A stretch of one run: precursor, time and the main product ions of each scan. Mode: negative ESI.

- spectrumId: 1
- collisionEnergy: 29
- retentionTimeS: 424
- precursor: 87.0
No.,MZ,rel. int.
1,86.7,999
2,85.8,114

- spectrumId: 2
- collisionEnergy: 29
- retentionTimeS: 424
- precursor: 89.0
No.,MZ,rel. int.
1,88.7,999
2,87.9,73

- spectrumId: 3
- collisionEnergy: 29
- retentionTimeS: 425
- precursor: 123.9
No.,MZ,rel. int.
1,61.8,999
2,79.6,799
3,123.9,283
4,104.7,80
5,93.0,24
6,105.6,22

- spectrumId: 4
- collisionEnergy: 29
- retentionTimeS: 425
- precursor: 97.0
No.,MZ,rel. int.
1,96.7,999
2,52.7,32

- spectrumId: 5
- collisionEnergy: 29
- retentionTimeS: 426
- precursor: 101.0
No.,MZ,rel. int.
1,100.8,999
2,81.8,19
3,72.9,13
4,73.9,2

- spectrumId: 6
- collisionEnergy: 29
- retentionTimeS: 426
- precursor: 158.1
No.,MZ,rel. int.
1,158.1,999
2,139.0,20
3,112.9,17
4,115.0,7
5,114.1,6

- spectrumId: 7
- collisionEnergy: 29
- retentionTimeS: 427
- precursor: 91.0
No.,MZ,rel. int.
1,90.9,999
2,89.2,28
3,70.9,9

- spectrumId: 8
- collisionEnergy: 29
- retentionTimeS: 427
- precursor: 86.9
No.,MZ,rel. int.
1,86.8,999
2,85.9,131

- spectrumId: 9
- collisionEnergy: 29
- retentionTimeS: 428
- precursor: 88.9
No.,MZ,rel. int.
1,88.8,999
2,70.9,2
3,74.9,1

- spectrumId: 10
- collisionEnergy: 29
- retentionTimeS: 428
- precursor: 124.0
No.,MZ,rel. int.
1,61.7,999
2,79.6,618
3,124.0,286
4,104.9,59
5,78.4,55
6,105.9,21

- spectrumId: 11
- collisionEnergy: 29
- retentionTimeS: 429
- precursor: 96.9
No.,MZ,rel. int.
1,96.7,999
2,52.8,36

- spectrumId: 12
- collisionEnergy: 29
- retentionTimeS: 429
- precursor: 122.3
No.,MZ,rel. int.
1,59.8,999
2,103.7,893
3,77.9,271
4,101.0,133
5,79.0,94
6,62.9,55

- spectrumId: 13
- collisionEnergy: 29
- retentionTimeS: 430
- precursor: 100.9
No.,MZ,rel. int.
1,100.8,999
2,81.9,25
3,72.8,10

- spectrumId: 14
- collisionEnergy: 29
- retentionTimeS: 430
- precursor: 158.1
No.,MZ,rel. int.
1,158.0,999
2,112.3,17
3,113.0,12
4,138.9,11
5,140.9,10
6,129.0,8
7,139.9,7
8,113.9,5

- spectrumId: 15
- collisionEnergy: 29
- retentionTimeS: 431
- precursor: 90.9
No.,MZ,rel. int.
1,90.7,999
2,88.8,22

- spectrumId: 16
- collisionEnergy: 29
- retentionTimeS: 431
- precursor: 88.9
No.,MZ,rel. int.
1,88.7,999
2,87.8,77

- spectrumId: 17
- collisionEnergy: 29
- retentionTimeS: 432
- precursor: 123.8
No.,MZ,rel. int.
1,61.6,999
2,79.5,734
3,123.9,248
4,104.8,81
5,103.9,65
6,105.8,28
7,59.7,20

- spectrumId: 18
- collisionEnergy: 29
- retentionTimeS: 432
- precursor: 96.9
No.,MZ,rel. int.
1,96.8,999
2,52.7,29

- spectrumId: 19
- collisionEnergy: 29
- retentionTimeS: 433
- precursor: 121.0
No.,MZ,rel. int.
1,120.8,999
2,92.9,165
3,102.8,62
4,100.9,20
5,92.0,19
6,60.7,11
7,89.0,8
8,78.0,8
9,77.1,5
10,74.0,5

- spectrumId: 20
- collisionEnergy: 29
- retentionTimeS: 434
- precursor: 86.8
No.,MZ,rel. int.
1,86.7,999
2,85.7,130

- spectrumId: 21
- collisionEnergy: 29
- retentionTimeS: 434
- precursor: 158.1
No.,MZ,rel. int.
1,158.0,999
2,139.0,22
3,112.9,18
4,140.0,9
5,96.9,7
6,114.9,6
7,130.0,5
8,110.9,5

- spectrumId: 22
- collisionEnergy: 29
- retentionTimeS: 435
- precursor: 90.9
No.,MZ,rel. int.
1,90.8,999
2,89.1,25
3,70.8,10
4,72.9,2

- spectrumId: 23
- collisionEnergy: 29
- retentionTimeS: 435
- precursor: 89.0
No.,MZ,rel. int.
1,88.8,999
2,71.0,2

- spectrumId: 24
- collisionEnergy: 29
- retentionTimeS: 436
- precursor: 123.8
No.,MZ,rel. int.
1,61.8,999
2,79.7,735
3,123.9,302
4,79.0,130
5,104.7,63
6,105.7,39
7,103.9,22

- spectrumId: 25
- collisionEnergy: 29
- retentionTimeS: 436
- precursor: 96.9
No.,MZ,rel. int.
1,96.7,999
2,52.8,31
3,79.0,1

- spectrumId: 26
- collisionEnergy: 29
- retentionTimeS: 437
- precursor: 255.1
No.,MZ,rel. int.
1,255.1,999
2,237.0,348
3,238.1,176
4,211.1,166
5,245.5,113
6,193.0,93
7,224.3,59
8,152.9,56
9,192.1,55
10,235.9,55

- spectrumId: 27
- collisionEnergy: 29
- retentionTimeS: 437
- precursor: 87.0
No.,MZ,rel. int.
1,86.7,999

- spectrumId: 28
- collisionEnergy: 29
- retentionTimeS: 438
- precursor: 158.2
No.,MZ,rel. int.
1,158.0,999
2,112.7,27
3,139.0,16
4,140.9,10
5,114.9,7
6,129.0,7
7,96.9,6

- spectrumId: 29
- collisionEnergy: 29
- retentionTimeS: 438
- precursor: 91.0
No.,MZ,rel. int.
1,90.8,999
2,88.8,17

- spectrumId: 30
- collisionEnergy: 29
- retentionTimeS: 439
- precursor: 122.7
No.,MZ,rel. int.
1,122.8,999
2,105.0,107
3,77.7,49
4,103.8,49
5,78.8,46
6,95.0,41
7,59.9,28
8,94.0,18
9,87.0,11

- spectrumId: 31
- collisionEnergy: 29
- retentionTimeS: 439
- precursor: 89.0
No.,MZ,rel. int.
1,88.8,999
2,88.0,111

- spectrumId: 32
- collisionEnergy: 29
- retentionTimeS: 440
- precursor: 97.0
No.,MZ,rel. int.
1,96.7,999
2,52.8,28

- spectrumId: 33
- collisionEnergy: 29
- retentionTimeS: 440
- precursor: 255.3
No.,MZ,rel. int.
1,255.3,999
2,237.2,335
3,242.5,155
4,250.9,105
5,211.2,97
6,233.2,67
7,240.7,63
8,212.4,57
9,237.9,46
10,227.1,43

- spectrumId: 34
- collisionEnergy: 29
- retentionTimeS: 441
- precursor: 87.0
No.,MZ,rel. int.
1,86.7,999

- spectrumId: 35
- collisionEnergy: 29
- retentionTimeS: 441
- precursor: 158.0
No.,MZ,rel. int.
1,158.1,999
2,112.9,28
3,138.9,21
4,113.9,8
5,139.9,7
6,141.0,6
7,110.9,6

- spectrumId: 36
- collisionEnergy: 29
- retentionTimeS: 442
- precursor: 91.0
No.,MZ,rel. int.
1,90.8,999
2,88.9,19
3,70.8,10

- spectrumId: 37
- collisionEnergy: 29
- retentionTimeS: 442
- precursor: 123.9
No.,MZ,rel. int.
1,61.7,999
2,79.8,500
3,123.8,299
4,79.1,171
5,104.9,66
6,91.8,31
7,103.9,23
8,92.8,20

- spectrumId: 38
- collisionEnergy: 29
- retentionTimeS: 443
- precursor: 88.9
No.,MZ,rel. int.
1,88.8,999
2,70.9,1
3,58.9,1

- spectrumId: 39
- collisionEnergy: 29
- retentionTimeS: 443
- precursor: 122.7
No.,MZ,rel. int.
1,122.9,999
2,59.7,73
3,104.7,71
4,77.9,64
5,94.8,41
6,78.9,37
7,93.7,37
8,103.8,34
9,102.0,6

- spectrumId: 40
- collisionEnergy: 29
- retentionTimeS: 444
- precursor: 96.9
No.,MZ,rel. int.
1,96.7,999
2,52.6,38

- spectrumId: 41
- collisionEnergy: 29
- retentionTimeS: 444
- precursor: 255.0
No.,MZ,rel. int.
1,255.3,999
2,237.0,301
3,211.1,115
4,246.9,100
5,240.9,81
6,197.9,79
7,170.9,67
8,209.1,66
9,242.8,65
10,212.1,64

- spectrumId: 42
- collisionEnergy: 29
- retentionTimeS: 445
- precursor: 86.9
No.,MZ,rel. int.
1,86.6,999

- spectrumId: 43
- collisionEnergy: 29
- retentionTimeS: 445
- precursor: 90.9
No.,MZ,rel. int.
1,90.8,999
2,88.9,15
3,70.7,11

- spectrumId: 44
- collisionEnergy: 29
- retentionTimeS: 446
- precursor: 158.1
No.,MZ,rel. int.
1,158.1,999
2,139.0,32
3,113.0,24
4,114.9,10
5,128.9,10
6,111.9,8
7,140.9,7
8,127.0,6

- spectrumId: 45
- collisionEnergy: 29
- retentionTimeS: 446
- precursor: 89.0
No.,MZ,rel. int.
1,88.7,999
2,71.0,1

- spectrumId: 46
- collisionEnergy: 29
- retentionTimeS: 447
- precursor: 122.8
No.,MZ,rel. int.
1,122.9,999
2,59.7,56
3,77.8,56
4,59.1,48
5,104.8,44
6,78.9,36
7,103.8,33

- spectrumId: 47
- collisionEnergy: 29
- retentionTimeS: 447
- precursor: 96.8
No.,MZ,rel. int.
1,96.7,999
2,52.7,27

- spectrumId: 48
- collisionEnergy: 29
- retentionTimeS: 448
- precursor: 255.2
No.,MZ,rel. int.
1,255.2,999
2,237.1,332
3,211.1,265
4,242.4,215
5,246.3,196
6,212.1,137
7,183.0,110
8,229.1,60
9,230.2,58
10,168.1,57

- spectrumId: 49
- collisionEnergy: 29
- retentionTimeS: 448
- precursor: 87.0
No.,MZ,rel. int.
1,86.7,999
2,85.9,79

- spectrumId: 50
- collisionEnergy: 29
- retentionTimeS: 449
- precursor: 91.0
No.,MZ,rel. int.
1,90.7,999
2,89.9,217

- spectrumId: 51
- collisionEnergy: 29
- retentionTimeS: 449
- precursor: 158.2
No.,MZ,rel. int.
1,158.1,999
2,112.8,24
3,139.0,15
4,111.9,9
5,115.0,6

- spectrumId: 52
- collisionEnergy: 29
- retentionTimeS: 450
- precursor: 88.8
No.,MZ,rel. int.
1,88.8,999
2,71.0,3

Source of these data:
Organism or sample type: Nicotiana tabacum
Preparation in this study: Lyophilized leaf (6 mg) extracted in methanol with recovery standards on a MicroLab STAR system; split for LC and GC. LC-MS on Thermo LTQ in positive and negative ion modes.
Method: LC-MS negative ion mode, Thermo LTQ
Strain: White Burley
Material: leaf
Study: M-CMV infected Nicotiana tabacum
Repository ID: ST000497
